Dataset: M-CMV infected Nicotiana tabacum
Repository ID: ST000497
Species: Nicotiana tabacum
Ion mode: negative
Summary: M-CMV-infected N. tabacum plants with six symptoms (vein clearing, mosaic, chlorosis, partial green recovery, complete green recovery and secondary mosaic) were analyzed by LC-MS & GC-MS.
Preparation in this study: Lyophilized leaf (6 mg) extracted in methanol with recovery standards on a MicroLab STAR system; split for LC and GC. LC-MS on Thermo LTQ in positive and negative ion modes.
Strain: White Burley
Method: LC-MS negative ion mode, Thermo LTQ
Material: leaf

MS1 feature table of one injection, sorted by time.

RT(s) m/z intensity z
332 424.6 2.1e3 -
332 630.9 2.1e3 -
332 945.4 1.9e3 -
332 609.6 1.8e3 -
332 505.8 1.3e3 -
332 701.8 3.0e3 -
332 803.6 3.0e3 -
332 921.9 2.7e3 -
332 597.5 2.5e3 -
332 700.8 2.5e3 -
332 878.1 2.2e3 -
332 846.6 1.8e3 -
332 251.2 1.4e3 -
332 809.3 1.4e3 -
332 977.5 1.3e3 -
333 818.8 4.1e3 -
333 902.7 2.8e3 -
333 425.5 2.5e3 -
333 349.4 2.4e3 -
333 703.8 2.1e3 -
333 300.6 2.0e3 -
333 973.4 1.7e3 -
333 770.8 1.5e3 -
333 828.5 1.4e3 -
333 786.6 1.4e3 -
333 961.4 8.8e2 -
333 191.2 6.6e2 -
333 848.5 2.4e3 -
333 552.7 2.3e3 1
333 722.5 2.2e3 -
333 146.2 1.9e3 -
333 507.3 1.7e3 -
333 136.0 1.3e3 -
333 799.9 1.3e3 -
334 807.4 2.2e3 -
334 985.6 1.4e3 -
334 962.1 1.1e3 -
334 801.6 3.5e3 -
334 622.8 3.3e3 -
334 383.5 2.7e3 -
334 970.9 1.4e3 1
334 370.5 1.4e3 -
334 724.0 1.3e3 -
334 678.9 1.1e3 -
334 547.6 9.9e2 -
335 788.9 2.8e3 -
335 387.2 1.6e3 -
335 889.3 3.9e3 -
335 995.3 1.9e3 -
335 125.0 1.9e3 -
335 321.4 1.7e3 -
335 94.0 1.7e3 -
335 411.5 1.5e3 -
335 228.3 1.2e3 -
335 754.6 1.1e3 -
335 564.7 1.1e3 -
335 610.6 1.1e3 -
335 884.5 9.0e2 -
335 613.4 4.3e3 -
335 847.6 2.7e3 -
335 826.8 2.0e3 -
335 871.7 1.9e3 -
335 944.7 1.5e3 -
336 489.4 4.2e3 -
336 963.6 2.5e3 -
336 367.3 2.3e3 -
336 919.6 1.9e3 -
336 604.6 1.8e3 -
336 813.8 1.3e3 -
336 605.9 1.3e3 -
336 929.5 1.2e3 -
336 878.7 1.1e3 -
336 726.8 4.0e3 -
336 552.9 2.4e3 -
336 809.7 1.8e3 -
336 314.6 1.8e3 -
336 981.1 1.7e3 -
336 890.4 1.6e3 -
336 951.6 1.6e3 -
336 949.6 1.2e3 -
336 118.1 1.1e3 -
337 578.1 4.5e3 -
337 638.2 3.5e3 -
337 457.5 3.1e3 -
337 709.1 2.9e3 -
337 615.5 2.4e3 -
337 392.9 1.9e3 -
337 593.2 1.8e3 -
337 449.6 1.8e3 -
337 808.8 1.6e3 -
337 601.4 1.2e3 -
337 815.7 4.1e3 -
337 389.1 2.8e3 -
337 651.2 2.3e3 -
337 658.3 2.3e3 -
337 507.6 2.3e3 -
337 695.5 2.0e3 -
337 782.7 2.0e3 -
337 536.4 1.1e3 -
337 84.9 1.0e3 -
